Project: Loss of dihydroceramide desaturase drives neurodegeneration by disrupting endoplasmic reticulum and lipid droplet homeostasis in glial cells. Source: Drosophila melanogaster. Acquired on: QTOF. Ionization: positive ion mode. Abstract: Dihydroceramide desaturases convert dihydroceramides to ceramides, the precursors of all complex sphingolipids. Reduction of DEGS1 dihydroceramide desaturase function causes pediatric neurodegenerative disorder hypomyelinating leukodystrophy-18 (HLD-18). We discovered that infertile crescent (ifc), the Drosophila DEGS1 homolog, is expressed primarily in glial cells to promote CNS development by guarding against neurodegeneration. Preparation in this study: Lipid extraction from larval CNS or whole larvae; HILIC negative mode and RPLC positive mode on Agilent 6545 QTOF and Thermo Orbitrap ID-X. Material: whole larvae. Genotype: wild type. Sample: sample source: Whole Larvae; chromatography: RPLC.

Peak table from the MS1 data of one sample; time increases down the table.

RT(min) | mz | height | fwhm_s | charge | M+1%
22.11 | 792.695 | 3.9e3 | 15 | 1 | 31
22.13 | 818.710 | 1.4e3 | 15 | - | -
22.13 | 813.625 | 1.4e3 | 13 | - | -
22.14 | 797.653 | 2.2e3 | 13 | - | -
22.15 | 731.616 | 3.3e3 | 9 | 1 | 48
22.15 | 837.637 | 2.4e3 | 8 | - | -
22.15 | 123.090 | 2.0e3 | 5 | - | -
22.15 | 747.589 | 1.7e3 | 9 | - | -
22.16 | 816.707 | 5.2e3 | 9 | - | -
22.16 | 726.661 | 4.2e3 | 10 | 1 | 53
22.17 | 209.154 | 1.5e3 | 3 | - | -
22.17 | 843.721 | 1.3e3 | 9 | - | -
22.18 | 757.631 | 3.8e3 | 10 | 1 | 61
22.18 | 349.215 | 1.7e3 | 196 | - | -
22.18 | 838.639 | 1.6e3 | 10 | - | -
22.18 | 817.708 | 3.9e3 | 9 | - | -
22.18 | 773.606 | 2.1e3 | 7 | 1 | 62
22.18 | 842.722 | 1.4e3 | 6 | - | -
22.18 | 364.234 | 1.4e3 | 107 | - | -
22.19 | 752.676 | 5.3e3 | 8 | 1 | 58
22.19 | 821.662 | 4.5e3 | 9 | 1 | 54
22.19 | 900.800 | 1.6e3 | 9 | 1 | 70
22.20 | 837.772 | 1.4e3 | 10 | - | -
22.23 | 799.622 | 1.3e3 | 10 | - | -
22.25 | 363.231 | 3.6e3 | 239 | - | -
22.25 | 230.064 | 1.4e3 | 28 | - | -
22.27 | 778.691 | 2.6e3 | 15 | - | -
22.27 | 783.647 | 2.3e3 | 12 | - | -
22.29 | 123.086 | 1.6e3 | 4 | - | -
22.31 | 875.695 | 1.6e3 | 14 | - | -
22.37 | 995.330 | 3.4e3 | 5 | 1 | 97
22.37 | 994.329 | 3.3e3 | 5 | - | -
22.37 | 158.964 | 1.7e3 | 107 | - | -
22.37 | 870.740 | 1.4e3 | 19 | - | -
22.40 | 782.717 | 3.4e3 | 5 | 1 | 49
22.40 | 781.703 | 2.6e3 | 5 | - | -
22.42 | 796.737 | 5.9e3 | 6 | - | -
22.42 | 807.718 | 4.7e3 | 6 | - | -
22.42 | 495.441 | 2.4e3 | 5 | 1 | 46
22.42 | 829.605 | 1.4e3 | 5 | - | -
22.42 | 1054.296 | 1.4e3 | 6 | 1 | 93
22.43 | 808.733 | 6.4e3 | 5 | 1 | 52
22.43 | 856.625 | 1.9e3 | 6 | - | -
22.43 | 830.610 | 1.4e3 | 5 | 1 | 58
22.45 | 82.913 | 1.3e3 | 7 | - | -
22.46 | 521.454 | 2.7e3 | 6 | 1 | 55
22.46 | 882.641 | 1.8e3 | 7 | 1 | 65
22.47 | 848.769 | 9.0e3 | 6 | 1 | 61
22.47 | 834.747 | 5.9e3 | 6 | 1 | 47
22.47 | 833.733 | 4.8e3 | 6 | - | -
22.47 | 865.651 | 1.7e3 | 5 | 1 | 56
22.50 | 888.801 | 9.0e3 | 7 | 1 | 69
22.50 | 874.785 | 4.3e3 | 6 | 1 | 53
22.52 | 859.749 | 2.8e3 | 7 | - | -
22.52 | 860.762 | 2.6e3 | 6 | 1 | 55
22.54 | 929.835 | 1.9e3 | 7 | - | -
22.57 | 849.694 | 6.4e3 | 7 | 1 | 59
22.57 | 865.667 | 2.8e3 | 8 | 1 | 59
22.57 | 914.816 | 1.9e3 | 7 | 1 | 65
22.57 | 226.213 | 1.5e3 | 8 | - | -
22.57 | 928.832 | 2.8e3 | 8 | - | -
22.62 | 760.651 | 1.5e3 | 9 | - | -
22.62 | 230.064 | 1.5e3 | 14 | - | -
22.62 | 871.751 | 1.6e3 | 13 | 1 | 56
22.62 | 549.415 | 1.3e3 | 15 | - | -
22.63 | 870.752 | 1.6e3 | 9 | - | -
22.63 | 875.707 | 1.4e3 | 7 | - | -
22.64 | 759.647 | 2.7e3 | 10 | - | -
22.64 | 865.800 | 1.4e3 | 19 | - | -
22.65 | 754.692 | 4.5e3 | 11 | 1 | 51
22.65 | 1068.348 | 3.5e3 | 5 | 1 | 97
22.65 | 1128.315 | 1.4e3 | 10 | - | -
22.66 | 780.707 | 6.6e3 | 11 | - | -
22.66 | 785.663 | 4.8e3 | 9 | 1 | 50
22.67 | 123.089 | 2.2e3 | 24 | - | -
22.67 | 385.378 | 1.4e3 | 11 | - | -
22.67 | 801.637 | 1.7e3 | 10 | - | -
22.67 | 82.945 | 1.4e3 | 75 | - | -
22.68 | 781.710 | 3.5e3 | 11 | - | -
22.68 | 1129.315 | 1.5e3 | 10 | - | -
22.69 | 896.770 | 5.4e3 | 6 | 1 | 64
22.69 | 827.651 | 1.4e3 | 11 | - | -
22.70 | 901.726 | 4.4e3 | 6 | 1 | 59
22.70 | 811.678 | 3.0e3 | 14 | 1 | 57
22.70 | 917.699 | 2.2e3 | 6 | 1 | 64
22.70 | 980.863 | 1.6e3 | 5 | 1 | 65
22.71 | 806.723 | 3.6e3 | 16 | 1 | 78
22.71 | 898.773 | 3.3e3 | 11 | - | -
22.72 | 1130.314 | 1.5e3 | 9 | 1 | 69
22.72 | 832.738 | 1.4e3 | 17 | - | -
22.72 | 114.091 | 1.3e3 | 30 | - | -
22.73 | 903.729 | 2.4e3 | 12 | 1 | 52
22.80 | 205.069 | 1.6e3 | 50 | - | -
22.81 | 123.090 | 1.5e3 | 3 | - | -
22.86 | 789.636 | 4.1e3 | 5 | 1 | 55
22.86 | 824.765 | 3.7e3 | 6 | - | -
22.86 | 838.785 | 8.7e3 | 5 | 1 | 54
22.86 | 523.471 | 1.4e3 | 4 | - | -
22.87 | 836.765 | 7.8e3 | 5 | 1 | 52
22.87 | 884.655 | 2.7e3 | 5 | - | -
22.87 | 549.487 | 2.2e3 | 5 | 1 | 50
22.87 | 857.636 | 1.8e3 | 5 | 1 | 80
22.88 | 521.449 | 1.5e3 | 5 | - | -
22.89 | 835.749 | 5.0e3 | 6 | - | -
22.89 | 1142.366 | 3.1e3 | 4 | 1 | 109
22.90 | 862.780 | 7.2e3 | 6 | 1 | 50
22.90 | 861.765 | 4.9e3 | 7 | - | -
22.90 | 910.671 | 1.9e3 | 6 | 1 | 56
22.90 | 123.087 | 1.9e3 | 7 | - | -
22.90 | 93.037 | 1.8e3 | 37 | - | -
22.90 | 885.656 | 1.5e3 | 5 | - | -
22.91 | 883.653 | 1.6e3 | 6 | - | -
22.91 | 902.816 | 3.5e3 | 7 | - | -
22.93 | 916.832 | 9.1e3 | 6 | 1 | 63
22.93 | 888.794 | 2.7e3 | 6 | 1 | 47
22.93 | 887.780 | 2.3e3 | 7 | - | -
22.94 | 903.819 | 2.2e3 | 6 | - | -
22.95 | 867.682 | 6.7e3 | 6 | 1 | 63
22.95 | 109.076 | 1.4e3 | 20 | - | -
22.95 | 1202.333 | 1.4e3 | 7 | - | -
22.96 | 1203.334 | 1.8e3 | 8 | 1 | 96
22.97 | 205.069 | 1.9e3 | 36 | - | -
22.99 | 893.698 | 3.1e3 | 7 | 1 | 67
22.99 | 942.847 | 3.0e3 | 6 | 1 | 72
22.99 | 274.156 | 1.4e3 | 31 | - | -
23.01 | 877.725 | 8.9e3 | 6 | 1 | 58
23.01 | 928.829 | 1.5e3 | 6 | 1 | 62
23.01 | 956.863 | 4.8e3 | 6 | 1 | 68
23.02 | 903.740 | 4.3e3 | 6 | 1 | 66
23.02 | 982.878 | 2.6e3 | 6 | 1 | 75
23.03 | 898.785 | 8.9e3 | 6 | 1 | 79
23.04 | 782.723 | 6.8e3 | 9 | 1 | 66
23.04 | 813.694 | 4.4e3 | 11 | 1 | 58
23.04 | 919.713 | 2.0e3 | 6 | 1 | 65
23.04 | 788.682 | 1.7e3 | 9 | - | -
23.04 | 968.861 | 1.6e3 | 8 | 1 | 78
23.06 | 787.678 | 3.3e3 | 9 | - | -
23.06 | 829.669 | 1.6e3 | 10 | 1 | 65
23.07 | 808.738 | 8.2e3 | 11 | 1 | 71
23.07 | 803.653 | 1.3e3 | 8 | - | -
23.08 | 834.754 | 5.4e3 | 11 | - | -
23.08 | 1217.386 | 3.0e3 | 5 | 1 | 97
23.08 | 1216.385 | 2.4e3 | 5 | - | -
23.10 | 840.713 | 1.9e3 | 11 | - | -
23.12 | 839.710 | 2.8e3 | 12 | - | -
23.12 | 926.801 | 2.2e3 | 10 | 1 | 66
23.13 | 931.758 | 1.6e3 | 11 | - | -
23.15 | 860.769 | 1.5e3 | 14 | - | -
23.16 | 1277.353 | 1.8e3 | 5 | 1 | 92
23.19 | 82.945 | 1.6e3 | 74 | - | -
23.23 | 228.198 | 1.4e3 | 7 | - | -
23.24 | 864.796 | 9.2e3 | 5 | 1 | 51
23.24 | 880.830 | 9.1e3 | 6 | 1 | 52
23.24 | 866.815 | 5.6e3 | 7 | 1 | 48
23.24 | 817.668 | 1.7e3 | 10 | 1 | 54
23.25 | 863.781 | 6.1e3 | 7 | - | -
23.25 | 801.694 | 5.9e3 | 6 | 1 | 59
23.25 | 549.486 | 1.8e3 | 5 | - | -
23.25 | 577.518 | 1.7e3 | 5 | - | -
23.25 | 890.811 | 5.9e3 | 6 | 1 | 57
23.25 | 912.688 | 2.6e3 | 5 | 1 | 60
23.25 | 1291.404 | 2.3e3 | 4 | 1 | 88
23.25 | 885.667 | 1.6e3 | 6 | 1 | 73
23.26 | 1290.404 | 1.6e3 | 4 | - | -
23.26 | 911.683 | 1.4e3 | 4 | - | -
23.27 | 904.832 | 9.9e3 | 6 | 1 | 66
23.27 | 889.796 | 4.4e3 | 6 | - | -
23.27 | 938.703 | 1.4e3 | 5 | 1 | 67
23.28 | 930.847 | 2.5e3 | 6 | - | -
23.30 | 915.812 | 1.6e3 | 5 | - | -
23.30 | 958.879 | 8.8e3 | 6 | 1 | 71
23.30 | 895.712 | 3.5e3 | 8 | 1 | 64
23.30 | 931.850 | 1.6e3 | 7 | - | -
23.31 | 944.863 | 5.3e3 | 6 | 1 | 66
23.31 | 984.894 | 3.2e3 | 6 | - | -
23.31 | 916.825 | 1.8e3 | 6 | - | -
23.31 | 921.724 | 1.5e3 | 10 | 1 | 71
23.32 | 201.105 | 1.4e3 | 2 | - | -
23.33 | 970.879 | 1.8e3 | 6 | 1 | 82
23.34 | 905.756 | 4.0e3 | 6 | 1 | 73
23.34 | 985.898 | 2.3e3 | 6 | - | -
23.36 | 956.861 | 1.4e3 | 9 | - | -
23.38 | 836.770 | 9.5e3 | 9 | 1 | 60
23.38 | 841.725 | 3.7e3 | 9 | 1 | 63
23.39 | 123.088 | 2.0e3 | 41 | - | -
23.40 | 815.709 | 3.7e3 | 9 | 1 | 68
23.42 | 862.785 | 4.0e3 | 10 | - | -
23.45 | 867.741 | 1.7e3 | 10 | - | -
23.51 | 92.012 | 1.6e3 | 45 | - | -
23.54 | 888.800 | 1.4e3 | 11 | - | -
23.55 | 871.715 | 6.3e3 | 5 | 1 | 70
23.55 | 829.725 | 5.7e3 | 6 | 1 | 58
23.55 | 891.812 | 3.3e3 | 6 | - | -
23.55 | 490.337 | 1.3e3 | 60 | - | -
23.56 | 906.847 | 7.8e3 | 5 | 1 | 63
23.56 | 897.731 | 3.4e3 | 7 | 1 | 71
23.57 | 892.827 | 5.0e3 | 6 | 1 | 61
23.57 | 895.851 | 3.6e3 | 7 | 1 | 40
23.57 | 845.699 | 1.5e3 | 6 | 1 | 79
23.58 | 946.879 | 9.9e3 | 6 | 1 | 73
